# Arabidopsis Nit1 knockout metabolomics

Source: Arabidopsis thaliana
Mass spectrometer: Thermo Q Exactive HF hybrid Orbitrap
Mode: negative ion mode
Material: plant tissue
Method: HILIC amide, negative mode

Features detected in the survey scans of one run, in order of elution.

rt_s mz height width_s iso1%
278 115.002 7.2e5 8 -
278 211.028 5.8e5 5 -
278 353.858 5.4e5 17 -
278 322.093 4.7e5 6 -
278 342.104 4.1e5 4 14
278 315.085 3.6e5 4 -
278 128.958 3.2e5 44 -
278 228.124 3.1e5 17 -
278 179.038 3.0e5 11 -
278 164.835 3.0e5 14 -
278 326.118 2.7e5 5 -
278 171.065 2.6e5 3 -
278 167.055 3.6e6 5 7
278 83.013 1.2e6 2 -
279 114.018 2.7e5 16 -
279 325.114 2.1e6 7 -
279 239.077 1.3e6 5 11
279 117.055 2.6e5 4 -
280 132.867 1.8e6 7 -
280 127.002 4.6e5 2 -
280 418.136 1.7e6 8 20
280 100.011 1.4e6 2 -
280 321.064 8.8e5 3 -
280 117.018 7.9e5 9 -
280 279.054 7.3e5 3 -
280 255.054 6.1e5 3 -
280 386.154 5.8e5 3 -
280 309.102 4.5e5 3 -
280 400.945 3.5e5 6 -
280 315.003 3.4e5 4 -
280 154.998 3.2e5 4 -
280 263.056 3.0e5 2 -
280 359.135 3.0e5 5 -
280 130.997 3.0e5 5 -
281 182.969 3.5e5 13 -
281 83.013 3.4e6 5 6
281 383.047 3.4e6 5 16
281 122.975 3.1e6 4 -
281 385.151 2.7e6 5 -
281 391.033 2.5e6 3 9
281 101.023 2.2e6 3 4
281 147.029 2.1e6 5 -
281 91.002 1.7e6 4 -
281 115.002 1.6e6 6 -
281 124.987 1.2e6 5 -
281 73.028 1.2e6 6 -
281 275.041 9.1e5 5 -
281 116.927 8.8e5 10 -
281 100.932 8.7e5 10 -
281 287.004 7.6e5 5 -
281 63.503 7.1e5 16 -
281 390.036 7.0e5 3 -
281 430.121 6.1e5 3 -
281 163.006 6.0e5 2 -
281 88.987 5.3e5 5 -
281 194.045 4.8e5 4 -
281 86.756 4.6e5 5 -
281 140.985 3.8e5 3 -
281 67.018 3.5e5 6 -
281 297.102 2.9e5 3 -
281 447.959 2.7e5 2 -
281 86.758 2.6e5 4 -
282 127.003 4.9e5 7 -
282 63.505 3.7e5 16 -
282 166.995 3.7e5 2 -
282 68.997 3.5e5 7 -
283 208.985 3.0e6 6 7
283 91.002 1.7e6 2 -
283 87.007 1.2e6 6 -
283 230.997 6.5e5 6 -
283 330.083 6.1e5 5 -
283 322.078 5.7e5 6 -
283 163.024 4.4e5 23 -
283 521.203 4.2e5 3 16
283 155.034 3.8e5 4 -
283 359.099 3.6e5 8 -
283 122.024 3.5e5 5 -
283 142.967 3.2e5 6 -
283 259.119 3.1e5 3 -
283 373.022 2.8e5 3 -
284 130.050 1.2e6 7 -
284 119.027 2.9e5 7 -
284 281.088 6.1e5 7 14
284 115.069 1.6e6 3 -
284 88.039 2.9e5 7 -
285 414.104 8.3e5 7 23
285 392.193 4.3e5 4 -
285 347.098 2.6e5 6 -
285 71.013 4.6e6 3 -
285 396.094 2.8e5 6 -
286 74.990 5.7e5 5 -
286 315.885 3.9e5 5 -
287 199.804 2.6e5 3 -
287 122.975 2.0e6 3 -
287 222.077 1.5e6 6 15
287 351.861 6.0e5 4 -
287 345.119 5.7e5 5 -
287 353.859 5.2e5 6 -
287 283.086 3.5e5 3 -
287 317.882 2.7e5 5 -
